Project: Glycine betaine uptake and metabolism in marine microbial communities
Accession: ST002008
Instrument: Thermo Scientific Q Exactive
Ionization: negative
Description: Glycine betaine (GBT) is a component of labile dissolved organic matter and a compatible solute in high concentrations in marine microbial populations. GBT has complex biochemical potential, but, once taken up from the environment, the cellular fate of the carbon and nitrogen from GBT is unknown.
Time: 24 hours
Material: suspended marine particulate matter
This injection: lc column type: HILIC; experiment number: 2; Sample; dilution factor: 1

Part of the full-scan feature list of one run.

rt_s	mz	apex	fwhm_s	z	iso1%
733	93.008	3.4e5	15	-	-
733	97.040	3.3e5	15	-	-
733	73.028	3.3e5	88	-	-
733	190.073	3.2e5	8	-	-
733	67.029	3.1e5	6	-	-
733	173.082	2.9e5	6	-	-
733	173.046	2.8e5	8	-	-
733	225.089	2.7e5	5	-	-
733	116.024	2.7e5	7	-	-
733	160.051	2.5e5	9	-	-
733	146.071	2.4e5	27	-	-
733	161.082	2.3e5	7	-	-
733	137.035	2.2e5	8	-	-
733	216.089	2.2e5	24	-	-
733	111.019	2.1e5	5	-	-
733	146.035	2.0e5	7	-	-
733	96.056	2.0e5	17	-	-
733	213.089	2.0e5	8	-	-
733	158.046	1.9e5	7	-	-
733	164.046	1.9e5	6	-	-
733	120.019	1.9e5	7	-	-
733	210.059	1.9e5	19	-	-
733	165.077	1.7e5	7	-	-
733	204.089	1.6e5	13	-	-
733	133.040	1.5e5	10	-	-
733	193.072	1.5e5	16	-	-
733	100.039	1.5e5	35	-	-
733	139.050	1.3e5	9	-	-
734	61.017	9.3e5	11	-	-
734	118.040	8.9e5	7	-	-
734	119.024	2.7e5	16	-	-
734	89.013	2.5e5	7	-	-
734	60.981	2.4e5	7	-	-
734	161.046	2.3e5	15	-	-
734	135.055	2.2e5	10	-	-
734	185.082	1.8e5	20	-	-
734	119.060	1.6e5	16	-	-
736	61.004	3.6e5	7	-	-
736	101.023	1.9e5	23	-	-
738	214.080	1.5e5	90	-	-
739	105.935	1.3e5	13	-	-
740	188.954	1.7e5	16	-	-
740	92.049	1.4e5	14	-	-
740	115.039	1.2e5	17	-	-
740	100.003	1.2e5	32	-	-
741	61.017	8.2e5	11	-	-
741	227.893	2.2e5	26	-	-
743	181.014	2.2e5	11	-	-
743	96.056	2.1e5	20	-	-
743	210.059	1.6e5	23	-	-
743	78.918	1.1e5	14	-	-
743	228.089	9.9e4	6	-	-
745	72.992	1.9e5	23	-	-
745	138.030	1.1e5	7	-	-
747	103.998	1.7e5	19	-	-
747	214.933	1.2e5	15	-	-
747	101.034	1.3e5	17	-	-
748	63.999	1.8e5	13	-	-
749	60.980	4.2e5	5	-	-
749	102.055	1.1e5	12	-	-
750	92.049	1.6e5	32	-	-
750	61.991	1.4e5	9	-	-
751	215.074	1.8e5	17	-	-
751	238.948	1.7e5	16	-	-
751	213.089	1.3e5	9	-	-
753	61.017	9.4e5	9	-	-
753	280.906	1.5e5	44	-	-
753	205.159	1.5e5	13	-	-
753	187.062	1.4e5	9	-	-
753	95.979	1.3e5	17	-	-
753	146.072	1.2e5	7	-	-
753	135.944	1.1e5	10	-	-
754	121.028	8.8e5	13	-	-
754	61.027	3.2e5	34	-	-
754	237.124	1.6e5	12	-	-
755	80.010	2.0e5	31	-	-
756	88.003	1.4e5	37	-	-
757	103.002	5.2e5	14	-	-
758	222.915	1.8e5	7	-	-
759	60.870	5.4e5	16	-	-
759	61.010	1.9e5	19	-	-
760	60.977	2.0e5	16	-	-
760	129.091	1.9e5	38	-	-
760	112.998	1.8e5	48	-	-
762	63.999	1.9e5	18	-	-
764	352.146	4.3e5	14	-	-
765	416.145	2.9e5	9	-	-
765	116.933	1.2e5	18	-	-
765	375.131	2.5e5	12	-	-
765	123.901	1.8e5	32	-	-
767	60.967	9.3e5	5	-	-
767	61.017	7.7e5	4	-	-
767	68.013	7.2e5	11	-	-
767	66.009	5.0e5	10	-	-
767	65.997	2.9e5	11	-	-
767	341.109	2.0e5	12	-	-
768	375.118	1.6e5	12	-	-
768	76.990	2.5e5	16	-	-
768	61.005	2.3e5	10	-	-
768	121.040	2.1e5	11	-	-
768	97.040	1.9e5	13	-	-
768	177.077	1.5e5	7	-	-
769	60.869	8.2e5	4	-	-
769	115.039	1.6e5	26	-	-
770	138.019	1.7e5	70	-	-
770	210.059	1.6e5	16	-	-
771	149.046	1.7e5	23	-	-
772	72.008	1.8e5	18	-	-
772	100.039	1.8e5	13	-	-
772	88.003	1.4e5	24	-	-
773	61.027	3.6e5	22	-	-
774	145.051	7.9e5	12	-	-
774	90.009	2.0e5	7	-	-
774	115.003	1.8e5	23	-	-
774	198.078	1.5e5	6	-	-
775	61.017	8.2e5	4	-	-
776	60.869	6.3e5	7	-	-
776	61.036	3.6e5	73	-	-
777	60.979	2.4e5	18	-	-
777	95.979	1.2e5	13	-	-
778	80.010	1.9e5	26	-	-
780	132.983	3.1e5	44	-	-
781	61.027	3.7e5	7	-	-
782	60.870	7.6e5	7	-	-
782	105.935	1.6e5	36	-	-
782	205.159	1.5e5	31	-	-
782	85.028	1.5e5	9	-	-
782	100.003	9.7e4	7	-	-
783	61.003	5.0e5	10	-	-
783	140.965	3.1e5	55	-	-
783	238.948	2.2e5	27	-	-
783	63.999	1.8e5	18	-	-
783	228.932	1.4e5	14	-	-
784	148.961	2.8e5	30	-	-
784	187.062	1.3e5	8	-	-
785	60.974	2.2e5	17	-	-
785	61.008	1.8e5	12	-	-
785	210.059	1.4e5	15	-	-
786	61.009	2.3e5	23	-	-
787	214.933	1.4e5	12	-	-
787	272.924	1.2e5	11	-	-
788	227.892	2.2e5	10	-	-
789	156.942	2.9e5	59	-	-
789	108.019	1.3e5	6	-	-
790	246.930	2.1e5	51	-	-
791	312.902	1.1e5	8	-	-
792	171.067	5.5e5	11	-	-
792	131.035	5.5e5	9	-	-
792	130.040	5.1e5	13	-	-
792	157.051	4.7e5	7	-	-
792	173.082	2.2e5	12	-	-
792	90.008	2.0e5	9	-	-
792	216.089	1.9e5	9	-	-
792	190.073	1.8e5	15	-	-
792	173.046	1.7e5	10	-	-
792	110.043	1.2e5	9	-	-
793	123.901	1.8e5	26	-	-
793	265.910	1.1e5	8	-	-
795	60.967	9.7e5	8	-	-
795	138.066	2.3e5	12	-	-
795	101.023	1.6e5	6	-	-
796	92.049	1.5e5	24	-	-
797	171.990	4.5e5	11	-	-
798	133.040	1.1e5	12	-	-
798	61.036	2.9e5	30	-	-
799	68.013	7.6e5	4	-	-
799	65.013	7.3e5	5	-	-
799	92.024	5.4e5	5	-	-
799	108.019	2.7e5	12	-	-
799	172.976	2.2e5	43	-	-
799	198.078	2.0e5	22	-	-
799	111.019	1.9e5	7	-	-
799	137.035	1.9e5	20	-	-
799	72.008	1.7e5	17	-	-
799	213.072	1.6e5	12	-	-
799	129.091	1.4e5	22	-	-
800	280.906	2.1e5	32	-	-
800	171.138	1.8e5	39	-	-
800	117.018	1.1e5	11	-	-
801	60.979	2.6e5	8	-	-
801	304.920	1.5e5	11	-	-
801	214.081	1.2e5	12	-	-
802	61.008	1.5e5	8	-	-
803	61.017	7.4e5	7	-	-
803	180.957	3.7e5	44	-	-
803	222.915	1.9e5	49	-	-
803	162.959	1.8e5	36	-	-
803	61.010	1.8e5	17	-	-
804	60.974	1.9e5	11	-	-
805	60.967	9.4e5	11	-	-
805	89.023	1.1e5	32	-	-
806	188.954	1.8e5	23	-	-
806	98.965	1.7e5	39	-	-
806	135.944	1.5e5	50	-	-
807	60.870	8.3e5	7	-	-
807	97.040	2.0e5	11	-	-
808	61.037	1.9e5	15	-	-
809	120.056	1.0e6	4	-	-
809	130.040	9.7e5	4	-	-
809	148.051	9.2e5	4	-	-
